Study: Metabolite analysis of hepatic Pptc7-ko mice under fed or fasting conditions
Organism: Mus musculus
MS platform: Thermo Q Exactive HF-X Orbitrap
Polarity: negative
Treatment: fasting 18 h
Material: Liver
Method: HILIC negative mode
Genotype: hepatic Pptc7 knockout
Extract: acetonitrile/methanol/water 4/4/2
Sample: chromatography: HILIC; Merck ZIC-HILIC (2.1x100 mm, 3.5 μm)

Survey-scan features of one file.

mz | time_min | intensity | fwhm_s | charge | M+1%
442.867 | 15.84 | 7.2e5 | 60 | - | -
140.985 | 15.87 | 1.5e6 | 19 | - | -
154.965 | 15.87 | 9.8e5 | 20 | - | -
414.875 | 15.87 | 6.7e5 | 90 | - | -
96.977 | 15.88 | 8.7e5 | 145 | - | -
124.007 | 15.89 | 4.4e6 | 25 | - | -
111.946 | 15.89 | 3.6e6 | 4 | - | -
74.024 | 15.89 | 9.8e5 | 56 | - | -
208.985 | 15.89 | 6.6e5 | 30 | - | -
76.969 | 15.90 | 1.3e6 | 12 | - | -
136.935 | 15.91 | 8.3e5 | 11 | - | -
124.001 | 15.94 | 6.6e5 | 106 | - | -
173.000 | 15.95 | 9.5e5 | 27 | - | -
120.037 | 15.97 | 1.2e6 | 16 | - | -
111.946 | 15.99 | 4.5e6 | 4 | - | -
154.967 | 16.00 | 7.1e5 | 8 | - | -
88.039 | 16.00 | 6.6e5 | 106 | - | -
136.990 | 16.04 | 3.1e6 | 3 | - | -
155.035 | 16.04 | 9.7e5 | 9 | - | -
471.883 | 16.04 | 8.1e5 | 339 | - | -
140.985 | 16.06 | 1.5e6 | 11 | - | -
95.979 | 16.08 | 1.7e6 | 25 | - | -
76.969 | 16.12 | 1.3e6 | 9 | - | -
111.946 | 16.17 | 5.4e6 | 3 | - | -
78.958 | 16.17 | 7.4e5 | 45 | - | -
136.935 | 16.22 | 7.7e5 | 37 | - | -
136.990 | 16.23 | 2.9e6 | 12 | - | -
120.037 | 16.24 | 1.4e6 | 31 | - | -
172.916 | 16.26 | 9.1e5 | 21 | - | -
155.038 | 16.27 | 8.0e5 | 4 | - | -
295.888 | 16.28 | 1.1e6 | 375 | - | -
689.714 | 16.28 | 8.5e5 | 79 | - | -
136.990 | 16.30 | 2.9e6 | 5 | - | -
79.956 | 16.32 | 5.0e6 | 2 | - | -
628.747 | 16.32 | 4.1e6 | 178 | - | -
510.810 | 16.32 | 3.5e6 | 315 | - | -
154.876 | 16.32 | 3.2e6 | 24 | - | -
551.769 | 16.32 | 2.9e6 | 292 | - | -
552.767 | 16.32 | 2.4e6 | 272 | - | -
294.942 | 16.32 | 2.2e6 | 474 | - | -
232.694 | 16.32 | 1.7e6 | 24 | - | -
140.985 | 16.32 | 1.7e6 | 19 | - | -
155.129 | 16.32 | 1.2e6 | 13 | - | -
173.108 | 16.32 | 1.1e6 | 13 | - | -
470.885 | 16.32 | 9.6e5 | 225 | - | -
366.886 | 16.36 | 1.1e6 | 185 | - | -
412.825 | 16.39 | 6.6e6 | 368 | - | -
155.946 | 16.39 | 3.3e6 | 65 | - | -
136.990 | 16.39 | 2.8e6 | 12 | - | -
84.950 | 16.39 | 1.8e6 | 10 | - | -
99.005 | 16.39 | 8.5e5 | 58 | - | -
91.029 | 16.40 | 1.3e6 | 57 | - | -
96.969 | 16.41 | 1.5e6 | 161 | - | -
111.946 | 16.49 | 2.0e6 | 2 | - | -
79.956 | 16.51 | 3.9e6 | 3 | - | -
174.961 | 16.51 | 2.9e6 | 525 | - | -
84.950 | 16.51 | 1.8e6 | 20 | - | -
155.038 | 16.52 | 8.8e5 | 17 | - | -
154.967 | 16.55 | 1.0e6 | 8 | - | -
140.985 | 16.58 | 1.5e6 | 5 | - | -
73.028 | 16.58 | 1.1e6 | 154 | - | -
172.917 | 16.58 | 9.0e5 | 15 | - | -
432.832 | 16.62 | 3.9e6 | 412 | - | -
315.927 | 16.62 | 3.4e6 | 533 | - | -
136.990 | 16.62 | 2.9e6 | 18 | - | -
491.802 | 16.62 | 1.4e6 | 304 | - | -
451.875 | 16.62 | 8.9e5 | 121 | - | -
136.935 | 16.63 | 8.2e5 | 25 | - | -
172.999 | 16.64 | 9.5e5 | 19 | - | -
214.968 | 16.68 | 1.4e6 | 490 | - | -
155.036 | 16.69 | 9.9e5 | 18 | - | -
95.979 | 16.73 | 1.7e6 | 19 | - | -
76.969 | 16.74 | 1.4e6 | 26 | - | -
87.008 | 16.74 | 6.8e5 | 109 | - | -
310.956 | 16.75 | 3.5e6 | 442 | - | -
133.013 | 16.79 | 7.7e5 | 22 | - | -
84.950 | 16.80 | 1.7e6 | 3 | - | -
79.956 | 16.82 | 3.0e6 | 4 | - | -
140.985 | 16.82 | 1.5e6 | 14 | - | -
111.946 | 16.84 | 1.5e6 | 2 | - | -
196.902 | 16.86 | 8.4e5 | 465 | - | -
136.990 | 16.87 | 2.9e6 | 3 | - | -
115.039 | 16.88 | 7.9e5 | 247 | - | -
140.985 | 16.91 | 1.6e6 | 9 | - | -
234.983 | 16.91 | 8.3e5 | 268 | - | -
364.889 | 16.92 | 2.2e6 | 185 | - | -
450.844 | 16.92 | 1.3e6 | 116 | - | -
91.029 | 16.92 | 1.2e6 | 14 | - | -
96.977 | 16.92 | 1.0e6 | 303 | - | -
154.965 | 16.92 | 1.0e6 | 23 | - | -
136.990 | 16.95 | 2.8e6 | 13 | - | -
690.712 | 16.95 | 7.8e5 | 29 | - | -
173.001 | 16.95 | 7.7e5 | 8 | - | -
91.029 | 16.97 | 1.2e6 | 47 | - | -
101.023 | 16.98 | 6.6e5 | 91 | - | -
370.923 | 16.99 | 1.9e6 | 389 | - | -
79.956 | 16.99 | 2.3e6 | 2 | - | -
111.946 | 16.99 | 1.2e6 | 2 | - | -
469.886 | 17.00 | 3.8e6 | 501 | - | -
233.978 | 17.00 | 3.7e6 | 502 | - | -
449.846 | 17.00 | 1.6e6 | 385 | - | -
414.822 | 17.00 | 1.5e6 | 210 | - | -
374.862 | 17.00 | 7.4e5 | 230 | - | -
766.691 | 17.00 | 7.0e5 | 16 | - | -
133.013 | 17.02 | 7.5e5 | 35 | - | -
120.037 | 17.03 | 1.2e6 | 15 | - | -
189.124 | 17.06 | 8.7e5 | 9 | - | -
173.001 | 17.07 | 7.8e5 | 10 | - | -
172.917 | 17.07 | 9.3e5 | 27 | - | -
111.946 | 17.07 | 7.2e5 | 3 | - | -
140.985 | 17.08 | 1.4e6 | 4 | - | -
154.967 | 17.08 | 1.2e6 | 16 | - | -
393.904 | 17.09 | 1.8e6 | 496 | - | -
234.976 | 17.11 | 2.7e6 | 518 | - | -
82.953 | 17.15 | 4.3e6 | 9 | - | -
136.935 | 17.15 | 8.4e5 | 66 | - | -
156.004 | 17.17 | 5.3e6 | 539 | - | -
155.038 | 17.18 | 9.1e5 | 12 | - | -
214.914 | 17.18 | 9.4e5 | 430 | - | -
79.956 | 17.22 | 2.5e6 | 7 | - | -
111.946 | 17.22 | 1.0e6 | 4 | - | -
241.086 | 17.23 | 1.9e6 | 7 | - | -
319.064 | 17.23 | 1.6e6 | 9 | - | -
76.969 | 17.24 | 1.3e6 | 18 | - | -
213.085 | 17.24 | 1.3e6 | 8 | - | -
305.048 | 17.24 | 7.8e5 | 6 | - | -
227.101 | 17.25 | 2.7e6 | 8 | 1 | 11
227.070 | 17.27 | 7.1e5 | 7 | - | -
140.985 | 17.29 | 1.5e6 | 5 | - | -
95.979 | 17.30 | 1.7e6 | 8 | - | -
136.990 | 17.32 | 2.9e6 | 35 | - | -
120.037 | 17.38 | 1.2e6 | 7 | - | -
76.969 | 17.39 | 1.4e6 | 30 | - | -
111.946 | 17.39 | 1.3e6 | 3 | - | -
155.036 | 17.42 | 1.0e6 | 11 | - | -
79.956 | 17.45 | 5.9e6 | 4 | - | -
172.914 | 17.47 | 8.4e5 | 8 | - | -
173.108 | 17.48 | 8.5e5 | 13 | - | -
353.857 | 17.49 | 8.1e5 | 335 | - | -
111.946 | 17.58 | 3.1e6 | 2 | - | -
84.950 | 17.58 | 1.8e6 | 150 | - | -
172.999 | 17.60 | 9.1e5 | 24 | - | -
373.864 | 17.63 | 1.8e6 | 361 | - | -
133.013 | 17.69 | 6.9e5 | 104 | - | -
293.945 | 17.72 | 3.1e6 | 485 | - | -
688.714 | 17.72 | 1.6e6 | 297 | - | -
82.953 | 17.72 | 4.7e6 | 39 | - | -
155.124 | 17.72 | 2.0e6 | 5 | - | -
120.037 | 17.72 | 1.3e6 | 31 | - | -
111.946 | 17.73 | 4.6e6 | 6 | - | -
140.985 | 17.73 | 1.7e6 | 10 | - | -
610.791 | 17.76 | 9.0e5 | 73 | - | -
136.990 | 17.79 | 2.9e6 | 17 | - | -
490.802 | 17.80 | 3.4e6 | 342 | - | -
547.864 | 17.80 | 1.1e6 | 91 | - | -
96.959 | 17.80 | 6.5e5 | 89 | - | -
630.745 | 17.81 | 1.6e6 | 137 | - | -
175.954 | 17.81 | 8.5e5 | 454 | - | -
91.029 | 17.84 | 1.1e6 | 4 | - | -
140.985 | 17.85 | 1.7e6 | 8 | - | -
155.129 | 17.85 | 1.4e6 | 11 | - | -
233.159 | 17.85 | 7.0e5 | 12 | - | -
74.024 | 17.88 | 7.9e5 | 22 | - | -
79.956 | 17.89 | 4.7e6 | 3 | - | -
130.956 | 17.89 | 1.1e6 | 355 | - | -
76.969 | 17.92 | 1.2e6 | 2 | - | -
629.747 | 17.94 | 1.9e6 | 315 | - | -
433.832 | 17.94 | 1.1e6 | 64 | - | -
173.001 | 17.96 | 8.2e5 | 29 | - | -
111.946 | 17.98 | 4.0e6 | 3 | - | -
140.985 | 17.98 | 1.7e6 | 6 | - | -
82.953 | 17.99 | 4.5e6 | 16 | - | -
76.969 | 17.99 | 1.2e6 | 4 | - | -
172.918 | 17.99 | 6.9e5 | 5 | - | -
159.113 | 18.01 | 9.7e5 | 11 | - | -
79.956 | 18.03 | 2.1e6 | 2 | - | -
76.969 | 18.04 | 1.2e6 | 3 | - | -
140.985 | 18.06 | 1.7e6 | 9 | - | -
154.965 | 18.06 | 1.1e6 | 15 | - | -
136.990 | 18.07 | 3.0e6 | 8 | - | -
76.969 | 18.08 | 1.2e6 | 5 | - | -
172.810 | 18.11 | 3.1e6 | 68 | - | -
232.694 | 18.11 | 1.9e6 | 21 | - | -
155.124 | 18.11 | 1.8e6 | 16 | - | -
173.108 | 18.11 | 1.2e6 | 17 | - | -
154.967 | 18.11 | 9.1e5 | 5 | - | -
310.547 | 18.11 | 8.1e5 | 16 | - | -
172.917 | 18.11 | 8.0e5 | 5 | - | -
155.038 | 18.13 | 8.7e5 | 5 | - | -
111.946 | 18.14 | 1.1e6 | 2 | - | -
136.990 | 18.20 | 2.8e6 | 6 | - | -
120.037 | 18.21 | 1.2e6 | 6 | - | -
155.036 | 18.24 | 1.1e6 | 37 | - | -
91.029 | 18.24 | 1.0e6 | 3 | - | -
136.990 | 18.26 | 2.8e6 | 3 | - | -
511.810 | 18.26 | 1.0e6 | 87 | - | -
154.876 | 18.30 | 3.7e6 | 74 | - | -
155.125 | 18.30 | 2.6e6 | 4 | - | -
173.103 | 18.30 | 2.2e6 | 4 | 1 | 9
140.908 | 18.30 | 1.4e6 | 54 | - | -
233.152 | 18.30 | 1.3e6 | 4 | - | -
141.123 | 18.30 | 1.1e6 | 4 | - | -
94.920 | 18.30 | 6.9e5 | 20 | - | -
155.038 | 18.31 | 9.0e5 | 9 | - | -
120.037 | 18.34 | 1.3e6 | 20 | - | -
76.969 | 18.35 | 1.4e6 | 12 | - | -
154.967 | 18.35 | 1.0e6 | 3 | - | -
140.985 | 18.36 | 1.6e6 | 12 | - | -
136.935 | 18.36 | 7.8e5 | 30 | - | -
136.990 | 18.37 | 2.8e6 | 10 | - | -
210.931 | 18.38 | 5.2e6 | 492 | - | -
235.921 | 18.38 | 1.6e6 | 463 | - | -
112.985 | 18.38 | 6.5e5 | 150 | - | -
236.953 | 18.39 | 2.4e6 | 534 | - | -
91.029 | 18.45 | 1.3e6 | 86 | - | -
111.946 | 18.46 | 1.4e6 | 5 | - | -
79.956 | 18.51 | 2.9e6 | 4 | - | -
287.912 | 18.51 | 1.1e6 | 228 | - | -
95.979 | 18.53 | 2.1e6 | 93 | - | -
140.985 | 18.53 | 1.7e6 | 10 | - | -
76.969 | 18.54 | 1.3e6 | 7 | - | -
116.025 | 18.55 | 1.1e6 | 247 | - | -
140.985 | 18.61 | 1.7e6 | 7 | - | -
230.151 | 18.61 | 7.4e5 | 9 | - | -
76.969 | 18.65 | 1.1e6 | 3 | - | -
120.037 | 18.66 | 1.2e6 | 3 | - | -
79.956 | 18.72 | 2.6e6 | 3 | - | -
111.946 | 18.72 | 1.3e6 | 3 | - | -
120.037 | 18.72 | 1.2e6 | 13 | - | -
74.024 | 18.80 | 7.6e5 | 96 | - | -
79.956 | 18.83 | 2.6e6 | 4 | - | -
111.946 | 18.83 | 9.4e5 | 4 | - | -
136.935 | 18.84 | 7.5e5 | 18 | - | -
276.932 | 18.84 | 6.7e5 | 114 | - | -
154.967 | 18.86 | 1.1e6 | 18 | - | -
136.990 | 18.87 | 2.9e6 | 36 | - | -
157.005 | 18.88 | 3.0e6 | 521 | - | -
134.046 | 18.92 | 7.4e5 | 44 | - | -
173.000 | 18.93 | 8.0e5 | 36 | - | -
140.985 | 18.94 | 1.7e6 | 14 | - | -
111.946 | 18.95 | 1.5e6 | 7 | - | -
155.036 | 18.96 | 9.8e5 | 34 | - | -
120.037 | 18.97 | 1.3e6 | 26 | - | -
76.969 | 18.99 | 1.2e6 | 17 | - | -
95.979 | 19.03 | 1.8e6 | 12 | - | -
79.956 | 19.04 | 3.5e6 | 11 | - | -
129.055 | 19.05 | 6.7e5 | 99 | - | -
140.985 | 19.06 | 1.7e6 | 18 | - | -
154.965 | 19.06 | 9.7e5 | 15 | - | -
116.928 | 19.06 | 6.6e5 | 10 | - | -
172.916 | 19.07 | 8.7e5 | 13 | - | -
136.935 | 19.07 | 7.2e5 | 16 | - | -
172.914 | 19.09 | 7.5e5 | 9 | - | -
124.007 | 19.12 | 6.6e6 | 2 | - | -
79.956 | 19.12 | 5.7e6 | 4 | - | -
115.039 | 19.15 | 8.0e5 | 79 | - | -
414.875 | 19.18 | 7.8e5 | 16 | - | -
136.935 | 19.18 | 6.8e5 | 18 | - | -
154.966 | 19.20 | 1.1e6 | 17 | - | -
76.969 | 19.22 | 1.3e6 | 12 | - | -
79.956 | 19.23 | 2.6e6 | 3 | - | -
111.946 | 19.23 | 1.4e6 | 3 | - | -
172.999 | 19.26 | 8.2e5 | 12 | - | -
146.850 | 19.27 | 6.9e5 | 5 | - | -
136.990 | 19.32 | 3.1e6 | 19 | - | -
76.969 | 19.32 | 1.2e6 | 13 | - | -
392.907 | 19.36 | 3.1e6 | 496 | - | -
553.766 | 19.37 | 7.0e5 | 11 | - | -
87.008 | 19.37 | 7.5e5 | 141 | - | -
116.928 | 19.37 | 6.7e5 | 28 | - | -
84.950 | 19.40 | 1.6e6 | 48 | - | -
79.956 | 19.44 | 5.3e6 | 3 | - | -
124.007 | 19.44 | 3.3e6 | 7 | - | -
111.946 | 19.44 | 3.2e6 | 3 | - | -
155.038 | 19.44 | 9.0e5 | 20 | - | -
136.935 | 19.44 | 6.8e5 | 3 | - | -
173.000 | 19.45 | 7.0e5 | 17 | - | -
120.037 | 19.48 | 1.3e6 | 13 | - | -
140.985 | 19.51 | 1.5e6 | 20 | - | -
112.985 | 19.53 | 7.3e5 | 51 | - | -
136.935 | 19.56 | 6.4e5 | 9 | - | -
79.956 | 19.59 | 2.8e6 | 4 | - | -
120.037 | 19.63 | 1.2e6 | 5 | - | -
136.935 | 19.64 | 6.6e5 | 4 | - | -
76.969 | 19.65 | 1.2e6 | 16 | - | -
88.987 | 19.68 | 1.7e6 | 142 | - | -
79.956 | 19.70 | 3.0e6 | 7 | - | -
111.946 | 19.70 | 1.7e6 | 3 | - | -
155.037 | 19.72 | 1.0e6 | 7 | - | -
173.000 | 19.72 | 7.5e5 | 6 | - | -
136.935 | 19.72 | 7.4e5 | 14 | - | -
76.969 | 19.75 | 1.1e6 | 2 | - | -
155.036 | 19.78 | 1.1e6 | 31 | - | -
79.956 | 19.79 | 5.9e6 | 4 | - | -
124.007 | 19.80 | 3.6e6 | 4 | - | -
134.046 | 19.80 | 1.0e6 | 18 | - | -
88.039 | 19.80 | 7.6e5 | 152 | - | -
90.027 | 19.83 | 6.9e5 | 129 | - | -
120.037 | 19.85 | 1.3e6 | 9 | - | -
154.966 | 19.85 | 1.0e6 | 23 | - | -
91.029 | 19.92 | 1.0e6 | 23 | - | -
76.969 | 19.96 | 1.1e6 | 16 | - | -
79.956 | 19.97 | 3.9e6 | 3 | - | -
111.946 | 19.97 | 2.2e6 | 4 | - | -
120.037 | 20.00 | 1.3e6 | 8 | - | -
172.997 | 20.00 | 7.8e5 | 26 | - | -
88.987 | 20.01 | 1.7e6 | 54 | - | -
79.956 | 20.04 | 2.4e6 | 2 | - | -
95.979 | 20.07 | 1.7e6 | 32 | - | -
76.969 | 20.08 | 9.9e5 | 2 | - | -
154.876 | 20.09 | 2.7e6 | 23 | - | -
155.125 | 20.09 | 2.0e6 | 31 | - | -
172.810 | 20.09 | 1.9e6 | 24 | - | -
173.103 | 20.09 | 1.5e6 | 24 | - | -
140.907 | 20.09 | 1.2e6 | 31 | - | -
232.694 | 20.09 | 1.2e6 | 24 | - | -
154.965 | 20.09 | 9.7e5 | 14 | - | -
233.152 | 20.09 | 9.1e5 | 31 | 1 | 16
141.123 | 20.09 | 9.1e5 | 31 | - | -
172.915 | 20.09 | 7.7e5 | 48 | - | -
140.985 | 20.10 | 1.5e6 | 10 | - | -
79.956 | 20.13 | 5.8e6 | 3 | - | -
111.946 | 20.13 | 2.7e6 | 4 | - | -
76.969 | 20.14 | 1.2e6 | 15 | - | -
155.038 | 20.19 | 8.1e5 | 3 | - | -
136.990 | 20.22 | 2.7e6 | 14 | - | -
155.036 | 20.27 | 9.7e5 | 23 | - | -
116.928 | 20.27 | 6.7e5 | 76 | - | -
120.037 | 20.31 | 1.2e6 | 7 | - | -
172.918 | 20.31 | 6.6e5 | 21 | - | -
91.029 | 20.34 | 1.1e6 | 46 | - | -
121.029 | 20.34 | 8.2e5 | 304 | - | -
136.935 | 20.36 | 7.4e5 | 65 | - | -
76.969 | 20.38 | 1.2e6 | 7 | - | -
79.956 | 20.39 | 3.3e6 | 6 | - | -
140.985 | 20.39 | 1.5e6 | 15 | - | -
99.005 | 20.43 | 9.7e5 | 202 | - | -
95.979 | 20.45 | 1.7e6 | 16 | - | -
172.998 | 20.48 | 8.2e5 | 51 | - | -
88.039 | 20.48 | 6.5e5 | 7 | - | -
155.037 | 20.49 | 9.8e5 | 17 | - | -
76.969 | 20.51 | 1.0e6 | 10 | - | -
136.990 | 20.52 | 2.9e6 | 12 | - | -
95.979 | 20.58 | 1.7e6 | 12 | - | -
112.985 | 20.58 | 8.7e5 | 18 | - | -
235.973 | 20.58 | 8.4e5 | 83 | - | -
201.025 | 20.60 | 1.2e6 | 159 | - | -
79.956 | 20.63 | 9.8e5 | 3 | - | -
124.007 | 20.65 | 2.9e6 | 4 | - | -
134.046 | 20.65 | 2.1e6 | 3 | - | -
88.039 | 20.65 | 1.1e6 | 17 | - | -
116.071 | 20.65 | 6.7e5 | 19 | - | -
74.024 | 20.66 | 1.4e6 | 11 | - | -
76.969 | 20.66 | 1.0e6 | 7 | - | -
112.051 | 20.66 | 8.4e5 | 13 | - | -
140.985 | 20.72 | 1.6e6 | 16 | - | -
154.967 | 20.72 | 9.7e5 | 33 | - | -
112.985 | 20.73 | 1.1e6 | 16 | - | -
101.023 | 20.73 | 8.4e5 | 222 | - | -
95.979 | 20.74 | 1.6e6 | 8 | - | -
96.969 | 20.75 | 8.6e5 | 21 | - | -
75.008 | 20.76 | 8.7e5 | 359 | - | -
120.037 | 20.78 | 1.3e6 | 4 | - | -
140.985 | 20.81 | 1.3e6 | 3 | - | -
120.037 | 20.82 | 1.2e6 | 3 | - | -
136.990 | 20.87 | 2.5e6 | 17 | - | -
172.917 | 20.87 | 6.9e5 | 14 | - | -
151.060 | 20.88 | 8.7e5 | 198 | - | -
115.039 | 20.88 | 8.4e5 | 130 | - | -
120.037 | 20.89 | 1.1e6 | 3 | - | -
84.950 | 20.93 | 1.6e6 | 39 | - | -
129.055 | 20.93 | 7.2e5 | 108 | - | -
76.969 | 20.96 | 1.0e6 | 18 | - | -
140.985 | 20.97 | 1.5e6 | 14 | - | -
120.037 | 21.00 | 1.3e6 | 7 | - | -
157.086 | 21.00 | 7.0e5 | 318 | - | -
84.950 | 21.01 | 1.7e6 | 16 | - | -
172.915 | 21.06 | 6.6e5 | 6 | - | -
95.979 | 21.07 | 1.7e6 | 17 | - | -
103.039 | 21.07 | 1.0e6 | 38 | - | -
114.935 | 21.07 | 6.9e5 | 8 | - | -
73.028 | 21.09 | 1.1e6 | 233 | - | -
136.990 | 21.10 | 2.3e6 | 6 | - | -
76.969 | 21.10 | 1.2e6 | 5 | - | -
114.935 | 21.10 | 7.2e5 | 4 | - | -
155.037 | 21.13 | 8.7e5 | 17 | - | -
171.102 | 21.15 | 9.6e5 | 493 | - | -
76.969 | 21.16 | 1.1e6 | 11 | - | -
136.990 | 21.19 | 2.3e6 | 7 | - | -
120.037 | 21.22 | 1.3e6 | 22 | - | -
114.935 | 21.22 | 8.7e5 | 8 | - | -
124.001 | 21.22 | 7.1e5 | 24 | - | -
95.979 | 21.23 | 1.3e6 | 25 | - | -
154.967 | 21.24 | 7.3e5 | 7 | - | -
124.001 | 21.28 | 8.5e5 | 8 | - | -
123.901 | 21.28 | 7.5e5 | 55 | - | -
84.950 | 21.29 | 1.7e6 | 18 | - | -
140.985 | 21.31 | 1.2e6 | 4 | - | -
79.956 | 21.33 | 3.0e6 | 4 | - | -
111.946 | 21.33 | 1.2e6 | 4 | - | -
